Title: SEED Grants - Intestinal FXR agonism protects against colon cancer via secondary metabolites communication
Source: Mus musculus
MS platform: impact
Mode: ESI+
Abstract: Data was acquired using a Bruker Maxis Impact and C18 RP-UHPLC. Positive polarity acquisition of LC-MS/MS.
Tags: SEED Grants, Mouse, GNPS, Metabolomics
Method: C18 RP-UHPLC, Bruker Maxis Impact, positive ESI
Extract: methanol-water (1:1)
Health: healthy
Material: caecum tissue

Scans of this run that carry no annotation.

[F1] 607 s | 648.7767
{"mass": [648.775, 447.294, 505.332, 563.379, 389.249, 313.204, 621.422, 438.289, 380.245, 445.275, 233.179, 506.334, 438.786, 409.269, 186.124, 622.426, 331.204, 448.289, 525.362, 430.305, 467.813, 371.242, 437.276, 175.034, 190.906, 175.133, 467.302, 157.122, 496.331, 380.749, 410.771],
 "I": [999, 353, 285, 220, 192, 162, 150, 125, 122, 121, 120, 117, 97, 89, 84, 75, 72, 70, 68, 68, 62, 61, 61, 56, 56, 54, 54, 53, 53, 53, 49]}

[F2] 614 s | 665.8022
{"mass": [389.259, 505.340, 447.295, 563.386, 284.816, 621.431, 175.133, 409.266, 233.179, 622.038, 136.061, 438.286, 197.120, 409.777, 467.306, 351.224, 380.243, 400.254, 157.129, 438.797, 583.884, 331.213, 445.271, 574.393, 554.874, 99.082, 545.857, 458.827, 429.284, 543.391, 532.710, 120.010],
 "I": [999, 974, 925, 915, 698, 634, 506, 485, 483, 479, 420, 379, 375, 352, 342, 340, 330, 289, 260, 260, 250, 246, 244, 240, 237, 233, 223, 221, 217, 213, 211, 209]}

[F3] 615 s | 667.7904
{"mass": [667.789, 447.287, 505.342, 389.255, 313.201, 496.322, 621.421, 563.365, 554.865, 622.041, 233.174, 506.344, 448.293, 525.364, 409.262, 409.767, 438.294, 604.420, 525.855, 561.356, 371.261, 429.279, 554.375, 622.424, 284.803, 496.838, 331.221, 380.252, 380.740, 285.031, 165.084, 329.188],
 "I": [999, 391, 260, 222, 147, 134, 127, 104, 103, 97, 94, 88, 87, 83, 79, 74, 73, 72, 71, 70, 69, 69, 65, 64, 62, 61, 58, 57, 57, 55, 54, 54]}

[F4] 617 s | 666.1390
{"mass": [447.294, 505.342, 621.418, 175.133, 389.250, 563.387, 438.290, 525.357, 117.092, 467.320, 506.342, 313.200, 564.378, 380.747, 438.796, 583.890, 429.278, 157.121, 380.246, 487.327, 437.276, 331.211, 176.133, 445.281, 284.813, 233.177, 409.771, 234.179, 622.026, 503.322, 371.239, 228.822, 467.812, 623.416, 497.336, 516.344],
 "I": [999, 748, 653, 524, 503, 470, 468, 375, 369, 328, 287, 283, 283, 240, 229, 208, 200, 197, 194, 178, 174, 171, 167, 158, 153, 152, 149, 141, 140, 138, 134, 131, 130, 130, 129, 129]}

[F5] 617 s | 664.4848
{"mass": [563.376, 447.297, 389.250, 136.062, 175.135, 505.335, 621.426, 233.177, 564.381, 496.832, 157.122, 390.251, 448.298, 438.789, 351.734, 438.287, 622.414, 487.320, 445.279, 117.093, 186.124, 291.211, 380.244, 611.411, 409.770, 467.301, 554.377, 331.206, 525.344, 115.077, 468.810, 584.407, 496.336, 244.165, 622.016, 503.326],
 "I": [999, 820, 767, 632, 630, 594, 579, 390, 317, 306, 291, 285, 270, 255, 245, 245, 244, 232, 205, 204, 201, 197, 196, 195, 190, 173, 169, 164, 158, 153, 136, 132, 131, 126, 123, 121]}

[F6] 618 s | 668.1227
{"mass": [668.125, 447.300, 505.339, 438.283, 621.417, 389.249, 563.390, 467.314, 429.284, 380.244, 622.412, 525.355, 506.343, 467.816, 331.214, 555.391, 409.269, 380.751, 496.333, 466.297, 603.415, 439.286, 496.824, 186.122, 445.278, 554.384, 622.025, 409.767, 487.312, 449.298, 448.299, 313.201, 623.414, 291.213, 507.333, 351.232],
 "I": [999, 200, 178, 173, 167, 163, 143, 127, 115, 102, 86, 77, 73, 65, 65, 65, 65, 64, 63, 60, 60, 59, 58, 56, 54, 54, 53, 52, 52, 51, 50, 46, 45, 44, 44, 43]}

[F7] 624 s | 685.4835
{"mass": [505.331, 621.424, 389.255, 563.377, 447.286, 679.469, 564.377, 467.808, 157.128, 410.263, 525.849, 409.274, 496.326, 429.298, 467.305, 612.411, 438.291, 583.890, 451.941, 680.468, 584.395, 101.070, 496.821, 582.698, 117.091, 115.074, 176.980, 503.316, 175.004, 180.877, 276.880, 380.248, 495.323, 574.824, 666.625, 681.461],
 "I": [999, 874, 721, 711, 641, 639, 581, 546, 443, 436, 416, 398, 373, 348, 346, 338, 330, 323, 318, 318, 305, 288, 285, 280, 275, 270, 268, 268, 263, 255, 250, 245, 243, 243, 243, 240]}

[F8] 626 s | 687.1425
{"mass": [687.138, 505.337, 389.252, 438.286, 313.198, 621.422, 679.456, 409.269, 380.240, 680.469, 563.377, 447.292, 190.903, 467.311, 622.420, 496.323, 506.337, 371.238, 448.301, 322.203, 468.312, 331.202, 115.075, 564.383, 233.177, 342.723, 583.391, 496.840, 322.710, 447.344, 487.330, 525.856, 565.386, 612.416, 157.123, 545.366],
 "I": [999, 512, 398, 264, 238, 238, 210, 182, 181, 169, 163, 149, 147, 121, 115, 108, 95, 94, 91, 88, 88, 86, 83, 81, 76, 75, 73, 72, 66, 65, 65, 64, 62, 62, 61, 61]}

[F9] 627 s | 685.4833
{"mass": [621.427, 563.376, 679.463, 447.293, 389.253, 505.340, 467.312, 680.470, 233.180, 409.264, 175.131, 525.353, 117.092, 115.077, 622.426, 190.900, 409.771, 313.202, 371.244, 380.252, 331.219, 496.335, 524.367, 159.136, 506.339, 438.293, 408.258, 670.995, 380.770, 351.223, 515.014, 583.890, 564.367, 495.318, 185.118, 487.327],
 "I": [999, 910, 859, 734, 717, 698, 547, 492, 447, 403, 391, 370, 350, 319, 287, 272, 263, 257, 250, 242, 213, 194, 187, 180, 173, 167, 152, 145, 144, 142, 142, 140, 139, 136, 135, 129]}

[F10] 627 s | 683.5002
{"mass": [447.294, 621.421, 679.460, 563.377, 505.341, 371.239, 117.092, 389.252, 622.424, 525.351, 409.776, 448.295, 438.293, 467.810, 175.133, 467.303, 438.787, 623.418, 115.077, 190.899, 468.319, 351.213, 291.214, 157.125, 496.339, 331.208, 409.274, 255.155, 612.418, 313.207, 380.250, 429.291, 680.468, 159.135, 496.830, 233.172],
 "I": [999, 753, 726, 610, 588, 574, 467, 455, 420, 344, 313, 293, 288, 283, 256, 251, 242, 234, 232, 227, 227, 223, 222, 217, 208, 203, 189, 183, 182, 180, 180, 171, 169, 164, 163, 162]}

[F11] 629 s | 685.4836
{"mass": [447.293, 621.422, 505.344, 389.252, 679.460, 467.310, 117.091, 563.378, 233.175, 438.291, 497.332, 554.377, 313.199, 115.074, 175.133, 157.125, 680.467, 467.813, 612.421, 506.337, 496.328, 622.427, 380.244, 496.833, 215.143, 564.383, 331.211, 445.282, 438.789, 583.902, 409.264, 448.297, 190.907, 342.224, 380.756, 87.046],
 "I": [999, 940, 843, 829, 657, 639, 561, 410, 371, 289, 269, 245, 240, 227, 227, 223, 217, 199, 194, 191, 181, 175, 175, 172, 169, 166, 163, 156, 154, 153, 149, 137, 131, 127, 124, 124]}

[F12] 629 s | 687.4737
{"mass": [687.469, 409.271, 621.417, 438.289, 389.249, 679.461, 496.827, 371.246, 447.296, 563.371, 505.351, 190.902, 680.467, 622.423, 545.877, 448.300, 380.246, 437.279, 467.309, 487.334, 575.390, 175.134, 351.228, 467.813, 429.789, 554.871, 438.795, 670.466, 409.784, 506.334, 233.176, 445.276, 497.855, 539.075],
 "I": [999, 297, 294, 237, 213, 198, 196, 193, 183, 172, 171, 161, 154, 152, 118, 115, 114, 99, 87, 87, 77, 75, 75, 73, 72, 72, 70, 65, 60, 60, 57, 56, 56, 56]}

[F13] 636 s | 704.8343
{"mass": [679.464, 447.291, 563.379, 621.417, 505.334, 438.286, 409.264, 117.093, 233.172, 505.361, 389.249, 331.213, 371.239, 525.354, 525.856, 467.310, 380.254, 291.221, 680.479, 496.823, 244.168, 448.313, 313.205, 467.818, 175.137, 177.121, 255.163, 215.145, 90.981, 613.109, 390.260, 226.957, 582.889, 251.187, 622.424, 157.119],
 "I": [999, 758, 600, 569, 535, 497, 451, 450, 445, 395, 386, 370, 370, 350, 343, 306, 303, 243, 233, 225, 218, 216, 209, 195, 192, 192, 192, 180, 177, 173, 166, 164, 155, 152, 149, 148]}

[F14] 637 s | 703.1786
{"mass": [679.462, 447.296, 621.421, 389.253, 438.789, 175.133, 409.269, 563.375, 505.342, 467.309, 496.332, 680.463, 438.293, 467.807, 496.836, 331.216, 525.356, 506.334, 117.081, 619.404, 115.076, 525.852, 380.754, 291.223, 233.172, 140.067, 157.124, 313.204, 555.380, 380.245, 583.898, 186.122, 564.398, 117.097],
 "I": [999, 831, 786, 765, 648, 611, 601, 588, 495, 439, 416, 403, 383, 363, 362, 346, 323, 313, 305, 279, 271, 235, 234, 231, 225, 224, 211, 208, 198, 186, 185, 182, 168, 164]}

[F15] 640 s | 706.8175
{"mass": [706.817, 551.333, 607.391, 495.263, 663.456, 447.294, 679.467, 438.289, 505.336, 680.473, 467.318, 621.426, 664.461, 608.385, 554.369, 496.329, 371.239, 409.266, 622.424, 380.244, 186.127, 389.258, 525.353, 438.791, 467.819, 322.218, 175.133, 670.965, 495.316, 677.451, 496.824, 525.844, 429.276, 497.333, 158.968, 439.272],
 "I": [999, 298, 277, 258, 240, 205, 180, 159, 154, 148, 134, 129, 129, 122, 107, 106, 101, 96, 94, 90, 87, 85, 75, 74, 74, 74, 73, 71, 69, 68, 67, 64, 63, 60, 59, 56]}

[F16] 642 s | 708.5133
{"mass": [551.330, 607.395, 706.484, 663.456, 495.268, 706.814, 706.145, 608.397, 664.461, 496.269, 552.332, 439.200, 609.395, 553.340, 665.453, 679.471, 497.272, 496.844, 447.289, 563.377, 506.338, 496.328, 505.333, 389.267, 448.308, 198.865, 117.093, 564.375, 621.425, 119.082, 147.113, 440.219, 641.113, 176.139, 359.172, 467.813],
 "I": [999, 856, 812, 807, 648, 433, 424, 382, 305, 300, 220, 196, 132, 84, 75, 60, 50, 40, 38, 36, 35, 35, 31, 30, 29, 29, 28, 28, 28, 26, 26, 26, 26, 25, 25, 25]}

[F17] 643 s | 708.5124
{"mass": [495.267, 551.330, 607.394, 663.455, 608.396, 552.333, 496.271, 706.489, 439.202, 664.458, 706.820, 706.157, 553.337, 665.455, 440.204, 609.413, 497.267, 383.136, 679.465],
 "I": [999, 935, 841, 424, 393, 271, 262, 225, 181, 163, 128, 97, 90, 56, 45, 34, 31, 26, 23]}

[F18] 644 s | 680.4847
{"mass": [551.327, 495.265, 607.391, 663.448, 496.268, 439.208, 608.400, 664.460, 552.332, 180.872, 383.137, 440.207, 554.378, 274.226, 202.942, 216.916, 146.114, 434.978, 495.366, 158.963, 271.014, 452.922, 330.869, 360.904, 284.904, 445.723, 553.335, 175.041, 387.082, 201.082, 337.232, 209.117],
 "I": [999, 610, 456, 245, 227, 199, 172, 149, 133, 123, 99, 87, 83, 77, 69, 67, 65, 64, 61, 60, 59, 59, 56, 55, 55, 55, 55, 54, 54, 53, 53, 52]}

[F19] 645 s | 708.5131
{"mass": [551.330, 495.270, 607.391, 706.485, 663.458, 608.391, 496.278, 706.149, 552.338, 664.470, 706.813, 553.333, 609.402, 203.030, 383.149, 517.352, 525.850, 505.323, 661.027, 403.926, 467.826, 458.224, 439.214, 506.316, 190.904, 359.944, 400.265, 162.996, 198.866, 463.231, 168.999, 399.957, 205.102, 430.814, 706.663],
 "I": [999, 825, 652, 594, 493, 310, 246, 237, 209, 155, 138, 130, 109, 93, 91, 70, 70, 70, 67, 66, 60, 59, 58, 58, 57, 57, 57, 55, 53, 53, 51, 50, 50, 50, 50]}

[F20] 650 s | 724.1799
{"mass": [447.294, 505.332, 389.254, 233.177, 621.423, 525.358, 117.090, 186.123, 175.132, 680.465, 467.319, 351.217, 380.744, 563.382, 409.277, 679.454, 438.286, 496.821, 554.366, 506.345, 564.387, 487.328, 448.292, 438.791, 496.334, 565.381, 583.399, 380.246, 458.799, 429.283, 332.211, 331.211, 678.452],
 "I": [999, 692, 568, 531, 500, 432, 415, 386, 378, 339, 333, 316, 315, 263, 261, 250, 226, 222, 220, 205, 205, 200, 197, 178, 171, 171, 170, 163, 163, 155, 151, 146, 142]}

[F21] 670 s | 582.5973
{"mass": [282.282, 299.308, 281.297, 283.281, 537.532, 284.281, 538.536, 310.309, 287.057, 198.856, 221.041, 96.924, 264.907, 87.043, 159.021, 309.334, 296.117, 254.251, 256.262, 262.014, 271.275],
 "I": [999, 261, 201, 185, 110, 61, 61, 35, 29, 25, 24, 24, 23, 23, 23, 22, 22, 21, 20, 20, 20]}

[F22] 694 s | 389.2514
{"mass": [389.254, 387.270, 387.239, 123.086, 176.069, 299.271, 128.993, 146.932, 320.977, 261.125, 387.204, 201.077],
 "I": [999, 110, 93, 77, 70, 65, 54, 49, 49, 47, 46, 43]}

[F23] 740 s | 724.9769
{"mass": [701.959, 703.958, 683.948, 711.957, 702.964, 681.958, 582.011, 724.971, 685.951, 704.955, 713.969, 602.018, 663.947, 637.944, 682.958, 583.003, 712.953, 622.032, 562.006, 639.957],
 "I": [999, 398, 226, 170, 151, 131, 97, 66, 57, 55, 55, 45, 36, 28, 27, 26, 24, 23, 23, 21]}

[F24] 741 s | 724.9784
{"mass": [701.961, 703.958, 683.955, 582.018, 711.953, 702.959, 681.952, 685.954, 602.024, 713.951, 637.953, 684.950, 663.938, 704.958, 724.973, 712.959, 617.934, 622.025, 661.937, 230.889, 619.949, 214.919, 496.992],
 "I": [999, 386, 156, 148, 141, 126, 120, 82, 76, 61, 57, 39, 39, 38, 37, 34, 33, 28, 28, 26, 25, 21, 20]}

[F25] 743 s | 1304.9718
{"mass": [701.961, 703.960, 702.964, 683.951, 1304.969, 711.958, 685.954, 704.960, 681.955, 713.960],
 "I": [999, 429, 211, 173, 161, 92, 51, 42, 34, 23]}
